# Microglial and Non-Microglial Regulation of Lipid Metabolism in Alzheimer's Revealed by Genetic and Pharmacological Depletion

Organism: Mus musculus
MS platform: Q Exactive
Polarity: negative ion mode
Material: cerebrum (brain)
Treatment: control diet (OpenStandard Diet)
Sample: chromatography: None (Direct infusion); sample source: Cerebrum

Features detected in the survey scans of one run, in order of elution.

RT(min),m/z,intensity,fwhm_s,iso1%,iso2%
1.49,843.591,2.0e4,7,-,-
1.50,837.580,2.8e4,10,-,-
1.50,678.402,2.7e4,7,-,-
1.50,957.785,2.7e4,8,-,-
1.50,774.496,2.6e4,9,-,-
1.50,722.969,2.5e4,5,-,-
1.50,768.954,2.5e4,8,-,-
1.50,959.922,2.2e4,7,-,-
1.50,835.487,2.2e4,13,-,-
1.50,729.560,2.1e4,6,-,-
1.54,944.802,2.1e4,5,-,-
1.55,797.513,2.4e4,4,-,-
1.56,713.993,2.7e4,4,-,-
1.56,786.935,2.5e4,6,-,-
1.56,936.839,2.5e4,23,-,-
1.56,872.838,2.4e4,6,-,-
1.56,922.918,2.4e4,6,-,-
1.56,728.511,2.2e4,6,-,-
1.56,688.390,2.1e4,3,-,-
1.56,880.506,2.1e4,6,-,-
1.57,917.925,2.5e4,4,-,-
1.57,766.393,2.2e4,9,-,-
1.59,807.930,2.8e4,9,-,-
1.60,779.575,1.9e4,4,-,-
1.60,759.977,2.9e4,14,-,-
1.60,578.912,2.5e4,3,-,-
1.60,609.451,2.4e4,9,-,-
1.61,610.954,2.8e4,6,-,-
1.66,588.301,2.9e4,10,-,-
1.66,585.471,2.8e4,8,-,-
1.66,598.359,2.7e4,4,-,-
1.66,682.474,2.6e4,3,-,-
1.67,860.543,2.8e4,9,-,-
1.67,623.465,2.7e4,8,-,-
1.67,876.584,2.4e4,16,-,-
1.68,711.901,2.8e4,8,-,-
1.69,734.969,2.8e4,12,-,-
1.69,668.443,2.8e4,6,-,-
1.71,610.953,2.8e4,4,-,-
1.71,828.458,2.7e4,5,-,-
1.71,820.947,2.7e4,12,-,-
1.72,743.540,2.9e4,4,-,-
1.73,724.498,2.8e4,23,-,-
1.73,861.592,2.6e4,3,-,-
1.75,927.933,2.8e4,20,-,-
1.76,686.855,2.5e4,5,-,-
1.77,862.651,2.2e4,5,-,-
1.79,860.635,2.6e4,4,-,-
1.81,820.947,2.8e4,8,-,-
1.82,745.903,2.9e4,5,-,-
1.82,759.977,2.6e4,6,-,-
1.83,622.955,2.7e4,6,-,-
1.85,801.545,2.9e4,6,-,-
1.85,738.958,2.8e4,3,-,-
1.96,920.941,2.8e4,4,-,-
1.97,552.191,2.8e4,6,-,-
1.98,724.498,2.7e4,8,-,-
2.08,594.961,2.7e4,6,-,-
2.09,837.581,2.8e4,5,-,-
2.15,591.460,2.7e4,4,-,-
2.31,704.958,2.8e4,5,-,-
2.33,886.937,2.7e4,6,-,-
2.37,670.957,2.7e4,6,-,-
2.54,876.620,2.9e4,5,-,-
2.54,795.900,2.9e4,4,-,-
2.54,860.635,2.8e4,3,-,-
2.54,668.961,2.6e4,5,-,-
2.55,727.443,2.6e4,5,-,-
2.55,657.531,2.6e4,2,-,-
2.55,801.433,2.5e4,4,-,-
2.64,752.010,2.6e4,10,-,-
2.66,727.443,2.9e4,5,-,-
2.66,784.484,2.6e4,2,-,-
2.67,670.957,2.8e4,4,-,-
2.72,608.459,2.7e4,6,-,-
2.72,740.939,2.6e4,3,-,-
2.74,878.892,2.7e4,4,-,-
2.80,763.300,2.6e4,6,-,-
2.81,724.430,2.6e4,6,-,-
2.82,577.454,2.7e4,4,-,-
2.82,701.529,2.4e4,5,-,-
2.83,623.465,2.9e4,9,-,-
2.87,602.252,2.5e4,10,-,-
2.87,861.892,2.3e4,5,-,-
2.88,610.955,2.5e4,3,-,-
2.91,627.451,2.9e4,5,-,-
2.91,796.445,2.5e4,3,-,-
2.92,749.407,2.7e4,4,-,-
2.93,639.461,2.9e4,5,-,-
2.93,807.533,2.8e4,4,-,-
2.93,862.977,2.7e4,5,-,-
2.93,585.471,2.7e4,8,-,-
2.94,770.504,2.9e4,5,-,-
2.96,608.459,2.7e4,3,-,-
2.99,742.955,2.5e4,3,-,-
3.00,695.462,2.6e4,5,-,-
3.00,789.525,2.4e4,5,-,-
3.00,701.529,2.1e4,4,-,-
3.01,596.469,2.4e4,7,-,-
3.02,852.952,2.3e4,2,-,-
3.03,795.570,2.6e4,4,-,-
3.04,845.644,2.3e4,3,-,-
3.05,800.931,2.6e4,6,-,-
3.05,758.495,2.4e4,3,-,-
3.07,749.407,2.8e4,14,-,-
3.07,700.498,2.6e4,9,-,-
3.07,750.934,2.4e4,3,-,-
3.08,734.970,2.8e4,9,-,-
3.09,576.469,2.4e4,3,-,-
3.10,659.448,2.7e4,4,-,-
3.11,607.471,2.7e4,9,-,-
3.11,813.581,2.7e4,6,-,-
3.11,627.451,2.3e4,6,-,-
3.11,847.529,2.3e4,5,-,-
3.11,944.803,2.8e4,6,-,-
3.11,717.938,2.7e4,3,-,-
3.11,633.274,2.4e4,3,-,-
3.12,837.581,2.9e4,4,-,-
3.12,806.433,2.6e4,8,-,-
3.13,888.478,2.7e4,7,-,-
3.13,902.836,2.6e4,5,-,-
3.13,893.534,2.1e4,3,-,-
3.19,724.939,2.8e4,5,-,-
3.19,700.498,2.4e4,3,-,-
3.21,604.323,2.4e4,4,-,-
3.21,847.529,2.3e4,3,-,-
3.22,717.938,2.5e4,4,-,-
3.22,667.322,2.1e4,4,-,-
3.23,964.865,2.6e4,8,-,-
3.24,682.475,2.3e4,6,-,-
3.25,658.443,2.3e4,2,-,-
3.26,576.469,2.5e4,3,-,-
3.27,581.513,2.8e4,5,-,-
3.27,818.951,2.7e4,5,-,-
3.27,860.542,2.5e4,6,-,-
3.27,892.643,2.5e4,5,-,-
3.28,893.535,2.8e4,6,-,-
3.28,834.946,2.4e4,3,-,-
3.29,858.944,2.7e4,4,-,-
3.29,653.306,2.4e4,5,-,-
3.31,859.427,2.9e4,12,-,-
3.31,828.458,2.9e4,5,-,-
3.31,585.471,2.5e4,6,-,-
3.31,689.387,2.4e4,3,-,-
3.32,587.500,2.7e4,15,-,-
3.32,569.441,2.4e4,4,-,-
3.33,676.441,2.9e4,10,-,-
3.33,630.375,2.7e4,5,-,-
3.33,792.952,2.6e4,4,-,-
3.38,842.544,2.5e4,6,-,-
3.38,880.508,2.3e4,5,-,-
3.38,712.986,2.2e4,4,-,-
3.39,862.977,2.8e4,9,-,-
3.42,717.524,2.8e4,9,-,-
3.42,781.518,2.3e4,5,-,-
3.43,827.941,2.3e4,5,-,-
3.43,842.949,2.1e4,5,-,-
3.44,749.407,2.7e4,18,-,-
3.44,658.443,2.6e4,4,-,-
3.44,944.803,2.1e4,6,-,-
3.45,893.534,2.8e4,12,-,-
3.45,673.552,2.8e4,5,-,-
3.45,750.934,2.4e4,4,-,-
3.45,834.570,2.4e4,14,-,-
3.45,630.375,2.3e4,4,-,-
3.45,824.573,2.1e4,4,-,-
3.45,768.544,2.9e4,9,-,-
3.45,602.507,2.7e4,13,-,-
3.45,599.526,2.3e4,5,-,-
3.46,565.281,2.7e4,4,-,-
3.46,596.470,2.6e4,4,-,-
3.48,917.852,2.7e4,9,-,-
3.49,862.556,2.7e4,3,-,-
3.49,724.448,2.6e4,8,-,-
3.49,984.935,2.3e4,6,-,-
3.49,835.404,2.3e4,9,-,-
3.51,771.530,2.2e4,4,-,-
3.51,602.972,2.1e4,6,-,-
3.52,890.929,2.9e4,6,-,-
3.52,785.490,2.5e4,4,-,-
3.52,724.430,2.3e4,5,-,-
3.52,717.939,2.3e4,3,-,-
3.52,705.295,2.2e4,4,-,-
3.54,712.438,2.6e4,7,-,-
3.54,868.560,2.3e4,4,-,-
3.55,832.605,2.7e4,9,-,-
3.55,622.955,2.4e4,3,-,-
3.57,587.500,2.8e4,10,-,-
3.58,667.942,2.8e4,6,-,-
3.58,847.529,2.8e4,4,-,-
3.58,758.494,2.2e4,5,-,-
3.59,766.394,2.9e4,10,-,-
3.59,680.361,2.9e4,7,-,-
3.59,825.452,2.7e4,6,-,-
3.60,884.599,2.7e4,12,-,-
3.60,591.949,2.5e4,6,-,-
3.60,944.803,2.2e4,4,-,-
3.61,820.560,2.7e4,5,-,-
3.61,584.949,2.6e4,9,-,-
3.62,793.435,2.8e4,10,-,-
